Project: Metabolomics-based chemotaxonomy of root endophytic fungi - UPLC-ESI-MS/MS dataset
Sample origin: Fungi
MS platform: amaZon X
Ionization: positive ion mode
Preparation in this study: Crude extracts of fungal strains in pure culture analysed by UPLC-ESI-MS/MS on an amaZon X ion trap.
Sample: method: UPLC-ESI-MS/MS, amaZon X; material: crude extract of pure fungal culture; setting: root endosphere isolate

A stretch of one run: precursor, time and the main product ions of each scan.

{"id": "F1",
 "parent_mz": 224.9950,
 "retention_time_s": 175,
 "msms": [[207.991, 18], [207.002, 100], [205.115, 9], [200.854, 10], [189.094, 28], [181.115, 23], [179.115, 21], [168.928, 7], [141.052, 4], [121.051, 19]]}

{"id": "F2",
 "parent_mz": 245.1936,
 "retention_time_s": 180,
 "msms": [[243.145, 10], [233.147, 11], [227.022, 13], [225.053, 38], [221.891, 21], [217.075, 100], [211.020, 50], [208.084, 5], [203.247, 24], [202.991, 29], [201.188, 15], [199.928, 64], [199.052, 24], [186.233, 19], [184.105, 12], [183.179, 8], [183.010, 54], [182.053, 12], [168.899, 25], [167.026, 14], [165.020, 8], [161.093, 20], [158.928, 6], [145.022, 62], [133.031, 41], [132.053, 12], [125.106, 11], [120.077, 57]]}

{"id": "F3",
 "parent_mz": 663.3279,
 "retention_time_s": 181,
 "msms": [[646.411, 6], [644.965, 8], [643.712, 7], [624.059, 5], [617.141, 5], [608.297, 23], [607.331, 60], [604.772, 4], [600.150, 6], [590.618, 7], [583.116, 5], [552.284, 26], [551.623, 6], [551.204, 100], [496.227, 8], [495.245, 29], [484.868, 5], [440.178, 5], [422.741, 6], [354.366, 4], [320.122, 6], [317.834, 7]]}

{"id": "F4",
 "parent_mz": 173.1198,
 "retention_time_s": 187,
 "msms": [[153.089, 100]]}

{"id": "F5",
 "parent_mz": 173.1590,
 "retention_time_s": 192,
 "msms": [[153.186, 100], [135.134, 7]]}

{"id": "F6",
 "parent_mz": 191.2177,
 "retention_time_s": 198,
 "msms": [[173.033, 100], [133.053, 8]]}

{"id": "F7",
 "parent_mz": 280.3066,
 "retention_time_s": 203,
 "msms": [[182.030, 10], [181.016, 7], [180.002, 100], [153.042, 15], [120.033, 5]]}

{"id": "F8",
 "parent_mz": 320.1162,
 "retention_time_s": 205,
 "msms": [[301.114, 5], [300.109, 6], [297.781, 5], [296.899, 5], [291.163, 19], [290.046, 100], [288.788, 8], [275.070, 6], [272.036, 8], [191.964, 7], [189.960, 15], [181.074, 5], [165.022, 4], [161.908, 24], [161.003, 4], [154.991, 8], [150.045, 9]]}

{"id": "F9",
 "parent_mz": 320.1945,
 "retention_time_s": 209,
 "msms": [[300.865, 5], [297.726, 4], [291.024, 10], [290.034, 100], [287.158, 7], [272.024, 12], [237.291, 6], [199.084, 6], [189.997, 7], [181.041, 6], [161.911, 18], [160.929, 7]]}

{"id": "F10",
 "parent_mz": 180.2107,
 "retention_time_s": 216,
 "msms": [[177.801, 10], [165.801, 9], [160.912, 71], [153.120, 37], [145.021, 30], [138.012, 12], [134.991, 58], [119.962, 100]]}

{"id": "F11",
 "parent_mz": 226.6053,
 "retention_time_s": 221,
 "msms": [[225.046, 17], [206.952, 7], [183.009, 30], [167.021, 100], [134.990, 4]]}

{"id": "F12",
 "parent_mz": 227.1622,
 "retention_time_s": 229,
 "msms": [[194.928, 7], [184.991, 6], [183.036, 44], [167.015, 100]]}

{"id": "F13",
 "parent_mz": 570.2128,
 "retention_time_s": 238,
 "msms": [[553.987, 18], [553.001, 32], [551.943, 100], [551.456, 6], [550.949, 19], [535.948, 20], [534.915, 21], [533.984, 73], [525.953, 11], [524.833, 11], [513.180, 5], [507.990, 20], [506.950, 14], [505.940, 8], [489.927, 7], [489.087, 6], [465.055, 12], [464.038, 24], [463.041, 84], [462.017, 10], [457.145, 6], [446.014, 5], [444.988, 10]]}

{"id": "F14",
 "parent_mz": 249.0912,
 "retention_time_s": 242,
 "msms": [[232.959, 11], [231.202, 12], [230.928, 78], [223.897, 20], [219.084, 43], [213.084, 17], [205.928, 13], [205.026, 54], [189.960, 11], [188.983, 79], [177.022, 14], [161.084, 37], [159.053, 28], [149.116, 21], [136.178, 100], [126.991, 24], [122.149, 30], [121.965, 20], [120.076, 16], [109.146, 13], [104.053, 23]]}

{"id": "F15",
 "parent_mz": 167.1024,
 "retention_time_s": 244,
 "msms": [[123.241, 100]]}

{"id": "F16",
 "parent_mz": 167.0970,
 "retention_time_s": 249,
 "msms": [[147.021, 100]]}

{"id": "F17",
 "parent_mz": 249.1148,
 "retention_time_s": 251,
 "msms": [[233.021, 10], [231.084, 11], [230.021, 6], [229.010, 100], [216.944, 40], [213.928, 29], [208.757, 30], [205.153, 28], [204.967, 45], [201.959, 20], [188.928, 13], [177.052, 6], [166.208, 8], [150.054, 14], [149.084, 18], [138.084, 9], [128.053, 46], [123.067, 42], [122.115, 24], [121.054, 38], [119.958, 27], [117.052, 9], [104.978, 14]]}

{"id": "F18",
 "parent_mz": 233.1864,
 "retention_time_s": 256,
 "msms": [[220.959, 34], [217.053, 61], [215.193, 6], [214.990, 19], [213.862, 9], [213.177, 10], [204.054, 68], [202.065, 100], [191.042, 24], [187.115, 39], [181.991, 56], [175.103, 41], [148.928, 41], [133.084, 72]]}

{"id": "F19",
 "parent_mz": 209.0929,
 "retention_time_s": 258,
 "msms": [[197.866, 10], [191.077, 27], [188.980, 16], [186.806, 6], [180.990, 9], [173.115, 13], [166.971, 100], [135.079, 5]]}

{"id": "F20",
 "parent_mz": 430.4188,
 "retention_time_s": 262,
 "msms": [[425.928, 13], [415.036, 41], [414.231, 19], [413.407, 21], [413.123, 31], [412.775, 22], [412.213, 46], [411.823, 20], [410.993, 14], [403.072, 13], [399.264, 38], [398.267, 94], [394.175, 20], [387.092, 16], [385.180, 22], [382.678, 13], [374.711, 16], [368.881, 18], [355.024, 14], [345.147, 24], [338.116, 19], [296.022, 17], [268.116, 25], [267.129, 65], [264.979, 13], [258.865, 14], [249.130, 16], [236.053, 12], [234.124, 100], [221.104, 12], [218.988, 38], [193.084, 17], [183.149, 14], [157.065, 17], [151.991, 17], [147.053, 21]]}

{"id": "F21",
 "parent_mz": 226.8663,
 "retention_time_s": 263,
 "msms": [[224.967, 26], [209.110, 7], [208.084, 19], [206.951, 22], [183.959, 6], [182.997, 33], [182.209, 6], [167.038, 100], [166.069, 6]]}

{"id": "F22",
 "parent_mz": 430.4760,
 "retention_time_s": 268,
 "msms": [[420.428, 43], [413.253, 32], [413.013, 99], [412.402, 39], [411.351, 29], [411.145, 57], [410.357, 29], [403.153, 26], [402.076, 54], [398.088, 27], [396.242, 41], [394.985, 43], [386.068, 42], [384.923, 48], [372.888, 37], [367.105, 24], [358.867, 70], [355.959, 32], [353.084, 26], [344.022, 22], [342.380, 34], [334.234, 44], [327.178, 24], [314.054, 38], [310.057, 100], [301.960, 22], [301.116, 26], [299.861, 23], [294.146, 27], [292.987, 35], [282.177, 46], [266.999, 42], [245.022, 46], [238.084, 25], [218.241, 25], [162.890, 27]]}

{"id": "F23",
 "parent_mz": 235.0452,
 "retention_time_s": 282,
 "msms": [[232.180, 7], [222.990, 54], [217.003, 100], [204.084, 20], [193.069, 66], [187.116, 22], [185.115, 43], [174.903, 5], [165.024, 4], [162.862, 4], [157.053, 13], [149.021, 5], [147.181, 22], [146.960, 9], [135.054, 14], [127.022, 17], [122.966, 40], [101.012, 17]]}

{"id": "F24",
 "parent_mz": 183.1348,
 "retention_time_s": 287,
 "msms": [[152.990, 17], [149.959, 31], [138.017, 6], [123.022, 100]]}

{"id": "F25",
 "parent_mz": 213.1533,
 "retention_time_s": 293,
 "msms": [[195.067, 100], [169.052, 15], [167.096, 18], [163.061, 29], [139.026, 61]]}

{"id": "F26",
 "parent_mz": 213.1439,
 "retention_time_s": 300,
 "msms": [[195.058, 100], [170.043, 8], [168.958, 16], [167.021, 29], [163.025, 17], [153.171, 6], [138.999, 71]]}

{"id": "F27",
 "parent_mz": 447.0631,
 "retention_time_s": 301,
 "msms": [[443.651, 6], [443.243, 6], [437.739, 6], [431.161, 11], [430.124, 9], [429.906, 10], [429.020, 11], [427.843, 6], [414.930, 8], [412.306, 13], [411.985, 8], [405.088, 7], [403.273, 5], [391.082, 7], [387.685, 8], [387.028, 10], [386.122, 8], [378.835, 5], [359.147, 8], [355.935, 8], [335.086, 6], [334.273, 5], [328.050, 7], [318.952, 15], [311.178, 5], [306.826, 9], [280.866, 6], [278.973, 11], [273.126, 8], [264.862, 7], [261.021, 9], [235.059, 100], [220.990, 6], [167.015, 14], [148.929, 5], [137.959, 6]]}

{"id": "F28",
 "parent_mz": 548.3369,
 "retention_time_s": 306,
 "msms": [[531.144, 39], [530.191, 100], [529.103, 6], [513.117, 6], [512.770, 5], [512.083, 12], [442.138, 4], [436.493, 5], [418.124, 9], [417.120, 14], [416.085, 7], [328.185, 5], [328.022, 8], [311.755, 5], [310.156, 6], [310.000, 30], [293.085, 5], [292.074, 25], [276.009, 15], [197.991, 8]]}

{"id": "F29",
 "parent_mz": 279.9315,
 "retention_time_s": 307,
 "msms": [[262.112, 8], [261.935, 7], [261.005, 77], [246.908, 12], [243.049, 7], [236.015, 5], [235.017, 32], [220.040, 7], [218.989, 18], [201.119, 26], [191.121, 6], [182.099, 6], [180.011, 100], [165.078, 4], [159.081, 7], [153.065, 25], [148.093, 7], [145.074, 11]]}

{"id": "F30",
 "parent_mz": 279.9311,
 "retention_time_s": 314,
 "msms": [[263.230, 7], [262.184, 100], [261.024, 9], [219.006, 4], [201.106, 62], [182.013, 4], [180.028, 74], [161.197, 5], [159.106, 4], [153.012, 7], [145.078, 15], [102.087, 4]]}

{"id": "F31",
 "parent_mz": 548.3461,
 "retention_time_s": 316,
 "msms": [[540.147, 18], [537.463, 14], [531.967, 45], [531.197, 15], [531.029, 18], [530.765, 27], [529.961, 100], [529.388, 25], [528.978, 34], [525.186, 24], [516.523, 20], [512.714, 14], [504.034, 32], [501.927, 41], [485.783, 33], [485.017, 22], [477.905, 24], [460.020, 25], [459.022, 26], [449.931, 14], [448.679, 15], [439.886, 22], [421.132, 20], [419.848, 21], [404.962, 14], [387.229, 18], [385.150, 18], [366.987, 73], [343.158, 20], [342.916, 24], [321.093, 20], [320.109, 25], [311.928, 15], [295.161, 28], [279.116, 15], [203.116, 26]]}

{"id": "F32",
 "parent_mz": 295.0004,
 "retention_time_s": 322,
 "msms": [[290.263, 18], [282.335, 29], [277.088, 50], [276.869, 63], [276.055, 88], [275.021, 80], [265.972, 26], [265.124, 16], [263.277, 39], [262.082, 18], [261.037, 50], [259.059, 24], [256.085, 15], [254.959, 22], [253.897, 17], [252.967, 28], [251.029, 36], [250.273, 40], [249.161, 34], [248.994, 100], [247.152, 15], [246.960, 16], [239.022, 20], [223.865, 34], [222.959, 18], [221.106, 32], [219.053, 16], [217.053, 17], [214.183, 21], [208.941, 27], [201.053, 24], [193.115, 20], [171.084, 19], [165.113, 26], [105.084, 16], [101.022, 24]]}

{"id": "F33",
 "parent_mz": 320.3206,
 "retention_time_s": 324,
 "msms": [[303.083, 7], [302.180, 4], [301.037, 6], [292.148, 6], [291.017, 13], [290.054, 100], [276.077, 8], [275.016, 5], [274.011, 38], [273.068, 11], [271.997, 11], [270.007, 7], [258.048, 5], [255.137, 5], [241.968, 6], [237.074, 4], [189.964, 17], [187.114, 7], [162.015, 26], [161.060, 4], [143.083, 7]]}

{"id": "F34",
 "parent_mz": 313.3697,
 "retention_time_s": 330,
 "msms": [[296.159, 14], [295.125, 100], [263.129, 15], [167.055, 4]]}

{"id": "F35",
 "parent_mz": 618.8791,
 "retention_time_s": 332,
 "msms": [[601.833, 16], [600.940, 71], [600.325, 18], [599.650, 11], [599.042, 12], [586.885, 17], [582.282, 12], [574.300, 8], [573.072, 9], [557.897, 17], [556.937, 100], [543.887, 9], [538.926, 10], [529.011, 9], [524.932, 38], [513.979, 26], [512.963, 68], [488.013, 13], [484.990, 10], [481.045, 9], [453.081, 8], [429.022, 8], [373.010, 35], [362.023, 8], [357.000, 8], [355.019, 20], [323.066, 8], [321.105, 21], [320.102, 91], [315.095, 9], [296.927, 17], [290.129, 9], [284.980, 8], [269.008, 35], [247.049, 10], [201.017, 10]]}

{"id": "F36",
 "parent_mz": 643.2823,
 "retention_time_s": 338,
 "msms": [[626.260, 8], [625.188, 27], [536.232, 4], [518.259, 4], [412.207, 20], [411.169, 100], [322.153, 16], [209.104, 6], [203.073, 10]]}

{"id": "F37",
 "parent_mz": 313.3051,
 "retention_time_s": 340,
 "msms": [[297.195, 21], [296.202, 13], [295.254, 12], [295.096, 100], [294.148, 20], [282.053, 5], [277.056, 16], [270.064, 4], [260.147, 5], [259.000, 11], [257.059, 12], [256.002, 27], [254.928, 5], [253.837, 8], [243.068, 5], [236.053, 9], [235.053, 5], [225.052, 16], [214.109, 5], [211.890, 13], [211.048, 9], [210.016, 14], [199.993, 14], [199.204, 8], [197.238, 15], [195.053, 7], [177.040, 27], [175.115, 9], [169.141, 8], [161.018, 17], [157.022, 7], [155.996, 22], [153.031, 11], [149.167, 5], [145.087, 20], [144.871, 10]]}

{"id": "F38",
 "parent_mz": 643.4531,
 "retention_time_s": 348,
 "msms": [[626.832, 12], [626.295, 36], [625.246, 100], [624.143, 14], [605.932, 4], [597.486, 4], [579.081, 4], [562.866, 4], [562.116, 4], [502.223, 5], [489.078, 5], [488.030, 6], [411.184, 40]]}

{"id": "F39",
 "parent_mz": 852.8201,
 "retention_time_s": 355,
 "msms": [[708.355, 12], [707.340, 48], [706.419, 100], [560.338, 5], [399.265, 5], [398.331, 25]]}

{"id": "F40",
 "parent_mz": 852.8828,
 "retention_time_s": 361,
 "msms": [[708.345, 12], [707.370, 46], [706.371, 100], [399.365, 5], [398.278, 24], [380.287, 5]]}
